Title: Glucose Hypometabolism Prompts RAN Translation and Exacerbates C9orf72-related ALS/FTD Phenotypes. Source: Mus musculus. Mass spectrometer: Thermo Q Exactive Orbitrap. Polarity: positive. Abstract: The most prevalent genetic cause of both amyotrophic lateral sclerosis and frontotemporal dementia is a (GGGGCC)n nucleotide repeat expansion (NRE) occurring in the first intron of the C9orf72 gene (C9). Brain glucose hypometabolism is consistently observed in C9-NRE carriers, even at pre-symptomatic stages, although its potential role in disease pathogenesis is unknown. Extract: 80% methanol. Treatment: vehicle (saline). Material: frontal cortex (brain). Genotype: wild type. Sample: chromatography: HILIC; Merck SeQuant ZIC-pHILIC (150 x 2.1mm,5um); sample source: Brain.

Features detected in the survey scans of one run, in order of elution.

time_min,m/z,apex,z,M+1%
14.21,133.075,1.8e4,-,-
14.23,285.068,3.5e4,-,-
14.25,372.215,4.7e4,-,-
14.25,163.139,3.0e4,-,-
14.28,249.071,2.4e5,1,10
14.28,291.081,1.1e5,-,-
14.28,162.125,8.2e4,-,-
14.28,72.081,7.8e4,-,-
14.28,313.063,6.3e4,-,-
14.28,218.149,5.1e4,-,-
14.28,271.052,3.3e4,-,-
14.28,145.108,2.2e4,-,-
14.28,322.909,1.8e4,-,-
14.32,710.220,3.4e4,-,-
14.34,308.019,9.5e4,-,-
14.36,779.790,1.9e4,-,-
14.38,466.012,1.3e5,1,16
14.38,152.056,4.3e4,-,-
14.38,145.133,3.2e4,-,-
14.38,714.892,3.1e4,-,-
14.41,714.641,4.5e4,-,-
14.41,714.725,3.6e4,-,-
14.41,487.994,3.3e4,-,-
14.41,186.148,2.4e4,-,-
14.41,154.060,1.8e4,-,-
14.43,606.082,2.7e5,1,18
14.43,519.177,3.2e4,-,-
14.43,714.474,2.8e4,-,-
14.43,313.175,2.0e4,-,-
14.45,259.020,3.5e4,-,-
14.45,628.064,3.4e4,-,-
14.47,122.027,7.0e4,-,-
14.47,100.112,5.6e4,-,-
14.47,355.056,4.3e4,-,-
14.47,308.071,2.7e4,-,-
14.47,192.032,2.5e4,-,-
14.47,216.122,1.9e4,-,-
14.49,360.011,5.8e4,-,-
14.49,277.031,4.6e4,-,-
14.49,262.887,2.9e4,-,-
14.49,188.091,1.9e4,-,-
14.49,828.420,1.9e4,-,-
14.52,142.938,8.7e4,-,-
14.52,183.965,7.6e4,-,-
14.52,212.105,3.1e4,-,-
14.52,194.048,2.4e4,-,-
14.52,308.109,2.1e4,-,-
14.52,251.069,2.1e4,-,-
14.52,262.050,2.0e4,-,-
14.52,158.912,1.9e4,-,-
14.52,233.058,1.8e4,-,-
14.54,164.920,5.1e4,-,-
14.54,172.133,4.2e4,-,-
14.54,294.057,3.2e4,-,-
14.54,828.254,2.2e4,-,-
14.54,262.896,2.1e4,-,-
14.54,113.045,2.0e4,-,-
14.54,146.117,1.9e4,-,-
14.56,188.127,2.7e4,-,-
14.56,714.975,2.3e4,-,-
14.56,308.075,2.0e4,-,-
14.58,714.557,3.8e4,-,-
14.58,119.081,2.2e4,-,-
14.58,248.076,2.1e4,-,-
14.60,295.058,5.4e4,-,-
14.67,174.123,4.2e4,-,-
14.67,257.099,3.4e4,-,-
14.69,452.879,2.2e4,-,-
14.69,173.078,2.2e4,-,-
14.72,365.048,2.5e4,-,-
14.74,163.139,3.6e4,-,-
14.74,330.057,3.0e4,-,-
14.74,779.607,1.9e4,-,-
14.76,527.032,5.8e4,-,-
14.76,325.160,2.8e4,-,-
14.78,406.144,7.1e4,-,-
14.78,182.138,2.2e4,-,-
14.81,195.122,1.4e5,-,-
14.81,111.091,2.5e4,-,-
14.81,110.071,1.8e4,-,-
14.83,360.068,1.2e5,-,-
14.83,147.105,4.3e4,-,-
14.83,246.155,2.4e4,-,-
14.83,133.075,2.2e4,-,-
14.85,232.164,1.1e5,-,-
14.87,168.122,1.5e5,-,-
14.87,193.143,5.3e4,-,-
14.87,212.148,3.9e4,-,-
14.87,152.099,1.9e4,-,-
14.87,289.052,1.8e4,-,-
14.87,382.049,1.8e4,-,-
14.89,358.199,1.9e5,1,14
14.89,84.081,1.0e5,-,-
14.89,191.076,1.0e5,-,-
14.89,158.117,7.4e4,-,-
14.89,121.076,2.5e4,-,-
14.89,170.117,2.4e4,-,-
14.89,210.169,2.2e4,-,-
14.89,179.127,2.1e4,-,-
14.89,123.099,1.8e4,-,-
14.91,148.109,8.6e4,-,-
14.91,315.157,2.5e4,-,-
14.91,291.112,2.0e4,-,-
14.94,169.094,8.0e4,-,-
14.94,361.120,1.9e4,-,-
14.94,304.247,1.8e4,-,-
14.96,129.102,1.3e5,-,-
14.96,714.558,2.0e4,-,-
14.98,306.074,5.9e4,-,-
14.98,252.971,3.0e4,-,-
15.00,318.039,1.8e4,-,-
15.02,236.997,2.0e5,1,8
15.02,158.103,2.8e4,-,-
15.02,258.979,2.7e4,-,-
15.02,101.096,1.9e4,-,-
15.04,215.015,2.5e5,-,-
15.04,316.050,3.0e4,-,-
15.04,236.072,1.9e4,-,-
15.04,187.096,1.8e4,-,-
15.06,230.989,2.3e4,-,-
15.06,234.133,2.2e4,-,-
15.06,133.075,2.0e4,-,-
15.09,122.081,2.7e4,-,-
15.09,180.101,2.5e4,-,-
15.11,229.031,2.2e4,-,-
15.15,446.082,8.2e4,1,20
15.19,378.113,2.1e4,-,-
15.19,313.175,1.8e4,-,-
15.19,211.107,1.8e4,-,-
15.22,175.106,5.3e4,-,-
15.24,486.062,1.6e5,1,17
15.24,184.096,3.9e4,-,-
15.24,508.043,3.8e4,-,-
15.24,542.057,2.1e4,-,-
15.26,115.094,1.4e5,-,-
15.26,162.055,2.5e4,-,-
15.26,75.100,2.3e4,-,-
15.26,159.099,1.8e4,-,-
15.28,163.126,4.2e4,-,-
15.28,166.049,2.4e4,-,-
15.28,259.189,2.2e4,-,-
15.28,133.075,2.1e4,-,-
15.28,611.183,1.9e4,-,-
15.28,190.049,1.9e4,-,-
15.30,113.071,9.0e4,-,-
15.30,253.179,2.4e4,-,-
15.30,177.125,2.3e4,-,-
15.30,130.061,2.2e4,-,-
15.30,354.284,1.9e4,-,-
15.32,175.112,2.5e5,-,-
15.32,386.205,9.2e4,-,-
15.32,183.076,2.0e4,-,-
15.32,160.133,1.8e4,-,-
15.34,640.043,4.4e4,-,-
15.34,140.001,2.0e4,-,-
15.37,130.097,1.9e5,-,-
15.37,174.148,1.8e4,-,-
15.39,260.171,9.0e4,-,-
15.39,70.065,3.8e4,-,-
15.39,710.218,2.4e4,-,-
15.39,173.164,2.1e4,-,-
15.39,173.128,1.8e4,-,-
15.41,219.082,5.2e4,-,-
15.41,74.071,3.9e4,-,-
15.41,119.060,3.4e4,-,-
15.41,157.108,3.1e4,-,-
15.41,710.076,3.0e4,-,-
15.43,175.126,2.6e5,-,-
15.43,158.092,2.4e5,1,9
15.43,130.589,6.0e4,-,-
15.43,143.081,5.8e4,-,-
15.43,122.076,4.5e4,-,-
15.43,175.103,3.8e4,-,-
15.43,126.102,3.4e4,-,-
15.43,186.112,2.3e4,-,-
15.43,295.077,1.9e4,-,-
15.45,197.100,1.8e5,1,8
15.45,175.125,1.4e5,-,-
15.45,344.973,7.1e4,-,-
15.45,322.991,6.9e4,-,-
15.45,134.071,4.1e4,-,-
15.45,253.095,2.2e4,-,-
15.45,258.979,1.9e4,-,-
15.45,179.081,1.8e4,-,-
15.47,124.039,7.3e4,-,-
15.47,175.131,5.9e4,-,-
15.47,175.135,3.3e4,-,-
15.47,355.084,2.0e4,-,-
15.47,373.320,2.0e4,-,-
15.47,178.086,1.8e4,-,-
15.49,163.139,3.7e4,-,-
15.49,281.967,1.9e4,-,-
15.49,182.031,1.9e4,-,-
15.51,370.981,2.7e4,-,-
15.51,684.200,2.0e4,-,-
15.51,279.158,1.8e4,-,-
15.54,170.081,4.3e4,-,-
15.54,131.118,3.3e4,-,-
15.54,70.065,2.7e4,-,-
15.58,358.028,6.1e4,-,-
15.58,362.984,2.9e4,-,-
15.60,341.002,6.6e4,-,-
15.60,299.977,2.2e4,-,-
15.60,133.097,1.9e4,-,-
15.62,189.134,1.4e5,-,-
15.62,114.055,7.5e4,-,-
15.62,117.065,4.0e4,-,-
15.62,147.983,2.0e4,-,-
15.65,523.996,3.5e4,-,-
15.67,198.167,5.1e4,-,-
15.67,180.065,1.9e4,-,-
15.69,163.139,3.9e4,-,-
15.71,113.045,2.0e4,-,-
15.73,169.097,4.5e4,-,-
15.73,710.218,1.9e4,-,-
15.76,173.103,2.7e4,-,-
15.76,122.027,1.9e4,-,-
15.78,406.144,7.9e4,1,27
15.78,127.097,3.8e4,-,-
15.80,94.065,3.2e4,-,-
15.80,143.126,2.3e4,-,-
15.80,110.071,1.9e4,-,-
15.82,125.107,4.2e4,-,-
15.84,134.060,2.4e4,-,-
15.84,311.944,1.9e4,-,-
15.87,164.070,2.5e4,-,-
15.89,603.022,2.0e4,-,-
15.89,405.008,1.8e4,-,-
15.91,598.066,6.3e4,1,19
15.91,165.136,3.4e4,-,-
15.93,392.128,1.9e4,-,-
15.95,148.116,1.8e4,-,-
15.98,709.932,2.3e4,-,-
16.04,165.139,1.8e4,-,-
16.07,400.886,3.6e4,-,-
16.09,432.886,2.0e4,-,-
16.11,250.037,2.0e4,-,-
16.16,220.925,4.8e4,-,-
16.20,218.211,1.8e4,-,-
16.25,322.909,4.5e4,-,-
16.25,141.090,2.2e4,-,-
16.25,133.097,1.8e4,-,-
16.27,262.906,2.0e4,-,-
16.27,316.079,1.8e4,-,-
16.36,188.175,5.1e4,-,-
16.36,116.081,3.0e4,-,-
16.59,142.050,3.2e4,-,-
16.61,112.039,4.9e4,-,-
16.61,161.070,3.4e4,-,-
16.61,210.169,2.2e4,-,-
16.63,257.099,4.5e4,-,-
16.63,146.018,3.5e4,-,-
16.70,226.987,2.3e4,-,-
16.70,198.123,2.2e4,-,-
16.74,242.906,2.5e4,-,-
16.74,225.071,2.0e4,-,-
16.77,234.917,2.6e4,-,-
16.77,200.022,2.4e4,-,-
16.79,164.929,9.9e4,-,-
16.79,168.945,6.9e4,-,-
16.81,185.114,8.0e4,-,-
16.84,104.992,8.2e4,-,-
16.84,173.078,2.9e4,-,-
16.84,127.058,2.6e4,-,-
16.86,152.099,2.0e4,-,-
16.90,210.956,3.0e4,-,-
16.90,710.076,2.0e4,-,-
16.93,135.101,2.7e4,-,-
16.93,133.076,2.4e4,-,-
16.95,106.971,2.8e4,-,-
16.97,146.165,1.3e5,-,-
16.97,126.074,2.2e4,-,-
16.97,222.004,1.8e4,-,-
17.06,102.127,8.9e4,-,-
17.06,144.927,6.7e4,-,-
17.08,186.995,4.6e4,-,-
17.08,145.122,2.3e4,-,-
17.11,108.044,2.0e4,-,-
17.13,96.044,9.6e4,-,-
17.13,97.076,4.0e4,-,-
17.13,92.070,3.6e4,-,-
17.13,178.143,2.0e4,-,-
17.13,212.084,1.8e4,-,-
17.15,405.198,7.4e4,-,-
17.15,172.096,3.7e4,-,-
17.18,88.075,1.9e5,-,-
17.18,124.075,5.0e4,-,-
17.20,322.076,3.1e5,1,12
17.20,344.057,1.5e5,1,12
17.20,264.010,7.4e4,-,-
17.20,366.039,3.1e4,-,-
17.20,555.145,2.3e4,-,-
17.20,388.021,1.8e4,-,-
17.22,74.060,2.1e5,-,-
17.24,250.050,8.2e4,-,-
17.24,109.076,5.4e4,-,-
17.24,174.112,3.0e4,-,-
17.24,236.072,2.6e4,-,-
17.29,315.970,2.6e4,-,-
17.29,307.017,2.5e4,-,-
17.31,88.112,5.3e4,-,-
17.33,107.070,2.5e5,-,-
17.33,128.081,8.7e4,-,-
17.33,152.070,8.7e4,-,-
17.33,153.065,3.8e4,-,-
17.33,163.053,1.9e4,-,-
17.36,261.120,7.8e4,-,-
17.36,393.296,6.8e4,-,-
17.36,113.107,5.0e4,-,-
17.36,193.094,3.5e4,-,-
17.36,235.080,3.3e4,-,-
17.36,329.004,3.2e4,-,-
17.36,197.016,2.3e4,-,-
17.36,274.993,2.1e4,-,-
17.36,211.126,2.0e4,-,-
17.40,293.988,6.4e4,-,-
17.40,135.055,4.0e4,-,-
17.40,378.899,2.0e4,-,-
17.42,222.000,8.2e4,-,-
17.42,452.879,6.4e4,1,25
17.42,351.936,6.0e4,-,-
17.42,187.037,2.8e4,-,-
17.42,149.059,2.1e4,-,-
17.42,187.029,1.8e4,-,-
17.45,204.044,1.2e5,-,-
17.45,162.034,8.3e4,-,-
17.45,165.102,2.3e4,-,-
17.47,216.011,5.1e4,-,-
17.47,346.981,4.0e4,-,-
17.47,163.140,3.9e4,-,-
17.47,418.891,3.7e4,-,-
17.47,536.860,2.8e4,-,-
17.47,211.096,1.9e4,-,-
17.47,118.122,1.8e4,-,-
17.49,245.070,4.7e4,-,-
17.49,185.050,2.8e4,-,-
17.52,374.902,6.0e4,-,-
17.52,123.091,3.7e4,-,-
17.54,203.060,1.5e5,1,9
17.54,240.011,1.1e5,-,-
17.54,163.127,4.7e4,-,-
17.54,339.970,4.3e4,-,-
29.56,124.086,3.9e4,-,-
